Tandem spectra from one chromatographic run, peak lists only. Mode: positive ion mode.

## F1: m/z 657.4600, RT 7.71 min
657.4567 = 999;
348.2787 = 280;
329.1856 = 196;
464.6901 = 182;
618.9617 = 179;
655.2888 = 144;
145.0883 = 133;
301.1115 = 130;
377.2537 = 126;
590.0192 = 112

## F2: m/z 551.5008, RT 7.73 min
551.5063 = 999;
119.9528 = 191;
229.9214 = 122;
382.2914 = 119;
356.0771 = 98;
549.0493 = 98;
501.0406 = 92;
241.9081 = 63;
433.9536 = 42;
304.2542 = 36

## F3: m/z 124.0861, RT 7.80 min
124.0869 = 999;
105.9499 = 33

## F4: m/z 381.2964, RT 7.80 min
381.2968 = 999;
381.1780 = 52;
381.1362 = 26

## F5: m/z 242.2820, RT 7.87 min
242.2852 = 999;
241.1013 = 115;
242.2173 = 94;
241.4964 = 20

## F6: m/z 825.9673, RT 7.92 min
825.9571 = 999;
581.9216 = 202;
767.4976 = 197;
263.8950 = 167;
657.9911 = 155;
763.8865 = 155;
551.4905 = 152;
246.9133 = 142;
789.9653 = 142;
723.5157 = 140;
333.3042 = 137;
87.0451 = 127;
198.9664 = 125;
228.9048 = 122;
265.8940 = 117;
561.0469 = 112;
316.2350 = 102;
358.9000 = 102;
527.1420 = 97;
281.8410 = 95;
673.9420 = 95;
765.6335 = 95

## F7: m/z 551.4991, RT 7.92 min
551.5052 = 999;
109.1029 = 313;
298.2343 = 207;
411.1963 = 165;
95.0950 = 160;
408.0583 = 148;
487.3145 = 133;
511.4752 = 121;
298.3415 = 118;
258.1119 = 77;
497.1958 = 74;
425.3320 = 71;
419.2429 = 65

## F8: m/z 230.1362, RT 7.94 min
230.1357 = 999;
184.4666 = 191;
189.1154 = 148;
184.8851 = 62

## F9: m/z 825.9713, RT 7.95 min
825.9740 = 999;
693.9402 = 307;
767.4969 = 215;
469.9217 = 184;
823.0146 = 184;
198.9883 = 176;
337.8947 = 166;
252.9464 = 153;
358.8801 = 143;
245.8886 = 135;
254.9365 = 118;
756.4852 = 110;
246.9053 = 105;
247.8986 = 100;
781.4596 = 100;
318.2248 = 95;
198.9630 = 84;
280.1276 = 82;
551.5095 = 82;
768.4578 = 82;
256.9159 = 74;
675.9994 = 74

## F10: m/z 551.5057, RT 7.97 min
137.1366 = 999;
109.1037 = 911;
95.0856 = 834;
319.1837 = 822;
269.1672 = 632;
254.9349 = 620;
285.0115 = 620;
489.2225 = 620;
531.4778 = 620;
545.9592 = 493;
325.1295 = 379

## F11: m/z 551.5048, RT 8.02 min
551.5071 = 999;
190.9998 = 122;
123.1216 = 111;
413.2182 = 111;
474.9474 = 100;
235.1466 = 85;
321.9394 = 79;
453.1209 = 76;
274.8325 = 68;
381.3056 = 65;
399.2140 = 52;
354.1086 = 41

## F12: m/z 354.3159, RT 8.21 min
331.2992 = 999;
354.3126 = 652;
332.3067 = 375;
349.3118 = 324;
131.0919 = 296;
97.0994 = 237;
331.2635 = 194;
294.1677 = 174;
127.0986 = 154;
183.0592 = 126;
352.7884 = 87;
313.2909 = 75

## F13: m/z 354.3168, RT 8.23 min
331.3015 = 999;
117.0806 = 206;
97.0516 = 178;
285.8171 = 142;
332.3006 = 129;
80.9442 = 121;
216.9155 = 114;
295.2797 = 101;
317.2446 = 98;
313.2770 = 52

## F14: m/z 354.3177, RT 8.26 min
354.3164 = 999;
331.3073 = 795;
332.3065 = 277;
303.2663 = 233;
231.2156 = 197;
147.0840 = 193;
230.1462 = 156;
332.8593 = 104;
332.8115 = 60;
222.0496 = 52

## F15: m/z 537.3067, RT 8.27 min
537.3039 = 999;
407.2890 = 281;
184.8842 = 244;
300.3040 = 206;
336.9964 = 161;
198.8464 = 145;
343.2237 = 145;
283.2773 = 140;
504.4085 = 132;
477.0222 = 116;
282.2696 = 107;
400.9708 = 95;
369.3034 = 78;
371.2375 = 74;
185.7904 = 62

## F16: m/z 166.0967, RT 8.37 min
166.0978 = 999;
166.1339 = 157;
166.0391 = 150;
165.1116 = 48

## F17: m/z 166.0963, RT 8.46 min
166.0994 = 999;
124.0876 = 239;
107.0413 = 201;
108.0827 = 174;
109.1010 = 132;
124.0601 = 129

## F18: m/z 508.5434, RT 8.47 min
508.5406 = 999;
239.9901 = 177;
256.2689 = 162;
185.8906 = 152;
411.7505 = 152;
344.7485 = 134;
284.2839 = 125;
402.7294 = 121;
323.7124 = 59

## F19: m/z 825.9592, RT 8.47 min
825.9545 = 999;
265.9191 = 388;
274.9749 = 303;
693.9766 = 295;
789.9894 = 295;
561.9005 = 287;
479.9165 = 240;
204.9483 = 232;
378.9817 = 211;
824.1030 = 198;
304.9704 = 194;
584.9492 = 164;
299.8705 = 156;
358.8414 = 156;
451.9028 = 156;
599.7586 = 156;
823.5391 = 156;
266.8930 = 148;
263.9062 = 143;
197.0767 = 139;
273.0717 = 139;
301.9760 = 139

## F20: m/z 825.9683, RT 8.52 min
825.9594 = 999;
694.9293 = 283;
236.9413 = 196;
823.4836 = 184;
300.8104 = 160;
767.4825 = 160;
335.9131 = 150;
411.9532 = 150;
822.5276 = 150;
245.8941 = 147;
245.9346 = 144;
360.9633 = 144;
423.2126 = 144;
674.0040 = 144;
581.9210 = 138;
469.9106 = 126;
684.9994 = 123;
424.1537 = 120;
529.1300 = 111;
203.1272 = 105;
316.2240 = 105;
450.0616 = 105

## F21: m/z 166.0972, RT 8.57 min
166.0985 = 999;
124.0917 = 313

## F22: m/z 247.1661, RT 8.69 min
247.1694 = 999;
124.0861 = 884;
135.0652 = 103;
205.0559 = 97;
189.1152 = 43

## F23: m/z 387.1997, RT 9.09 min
385.2628 = 999;
169.0161 = 489;
137.0560 = 481;
218.0588 = 370;
385.2215 = 340;
341.1891 = 252;
342.1794 = 244;
325.9453 = 222;
343.9759 = 96

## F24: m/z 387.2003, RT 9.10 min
387.1985 = 999;
385.2334 = 224;
82.9413 = 179;
80.9501 = 151;
368.3474 = 144;
385.2708 = 137;
188.9014 = 123;
339.3523 = 109;
304.9572 = 74;
273.7187 = 67;
341.1735 = 56

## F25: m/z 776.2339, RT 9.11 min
285.0061 = 999;
195.0015 = 959;
299.0555 = 907;
773.5393 = 907;
371.0951 = 775;
355.0770 = 583;
774.5363 = 571;
223.0617 = 448;
359.0290 = 440;
445.1077 = 396;
356.0709 = 376;
430.0931 = 356;
298.0911 = 352;
579.5243 = 340;
281.0566 = 316;
297.0836 = 300;
357.0663 = 300;
429.0881 = 284;
504.1081 = 284;
601.5481 = 276;
224.0589 = 248;
266.9966 = 236

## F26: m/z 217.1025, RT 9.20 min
217.1033 = 999;
159.9696 = 137;
176.9460 = 135

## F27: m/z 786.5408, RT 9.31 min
124.0847 = 999;
125.0775 = 769;
123.0906 = 265;
551.3159 = 144;
663.4584 = 113;
439.1971 = 90;
664.4709 = 80;
495.2708 = 67;
127.0516 = 62;
233.1777 = 61;
124.9199 = 60;
783.5616 = 60;
157.1201 = 59;
385.1458 = 58;
607.3575 = 52;
513.1416 = 51;
551.5043 = 51;
608.3446 = 50;
122.0970 = 46;
263.0478 = 46;
383.1288 = 44;
545.4325 = 44

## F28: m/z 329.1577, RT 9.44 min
281.8987 = 999;
327.2197 = 852;
312.1965 = 780;
287.1288 = 634

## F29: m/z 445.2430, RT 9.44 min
445.2417 = 999;
399.2245 = 418;
234.0291 = 188;
341.1984 = 175;
333.1345 = 147;
123.0280 = 128;
443.3484 = 115;
443.3979 = 109;
400.2418 = 99;
177.1254 = 83;
353.2340 = 83;
417.9203 = 61;
441.6772 = 41

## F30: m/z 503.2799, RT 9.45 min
501.3575 = 999;
181.0788 = 883;
215.0785 = 883;
228.1738 = 796;
399.2308 = 767;
183.2124 = 710;
457.2719 = 710;
501.4169 = 695;
263.1767 = 594;
198.8606 = 478;
173.1175 = 434;
501.2563 = 376;
337.2739 = 362;
167.9276 = 290;
378.9072 = 174

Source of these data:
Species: Staphylococcus aureus
Instrument: maXis
Extract: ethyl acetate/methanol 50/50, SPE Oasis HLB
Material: bacterial isolate extract
Clinical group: atopic dermatitis
Dataset: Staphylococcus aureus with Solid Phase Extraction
